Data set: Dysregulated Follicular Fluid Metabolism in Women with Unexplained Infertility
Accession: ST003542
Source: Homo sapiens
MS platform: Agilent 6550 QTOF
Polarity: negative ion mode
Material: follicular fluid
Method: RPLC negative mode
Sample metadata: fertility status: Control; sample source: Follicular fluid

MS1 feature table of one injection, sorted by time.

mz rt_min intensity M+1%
691.0911 1.25 9.8e3 -
933.1097 1.25 9.5e3 -
728.9923 1.25 9.3e3 -
931.1113 1.25 8.5e3 -
675.0297 1.25 7.0e3 22
991.0666 1.25 6.4e3 -
384.0781 1.25 6.4e3 -
311.0153 1.25 6.3e3 -
299.0366 1.25 6.3e3 -
417.1455 1.25 5.2e3 -
353.0007 1.33 3.1e4 9
470.9134 1.33 2.4e4 -
412.9554 1.33 1.9e4 11
410.9585 1.33 1.9e4 -
468.9162 1.33 1.8e4 11
129.0511 1.33 1.3e4 -
472.9107 1.33 1.2e4 -
528.8709 1.33 8.9e3 -
124.0032 1.33 8.8e3 -
732.9878 1.33 7.1e3 -
530.8673 1.33 5.9e3 -
261.0083 1.41 2.2e4 13
563.1213 1.41 1.1e4 19
345.0714 1.41 6.1e3 -
621.0782 1.41 5.7e3 28
357.0313 1.48 2.8e4 11
505.1634 1.48 2.2e4 26
164.0341 1.48 8.7e3 14
263.0968 1.48 6.9e3 -
436.9711 1.48 6.3e3 -
245.0872 1.54 2.7e5 12
303.0444 1.54 4.9e4 14
203.0767 1.54 1.9e4 12
361.0014 1.54 7.8e3 -
201.0976 1.54 7.2e3 16
116.0330 1.60 8.2e3 -
116.0458 1.60 7.7e3 -
363.0000 1.60 5.2e3 -
318.0474 1.62 1.1e4 -
207.0348 1.62 7.7e3 12
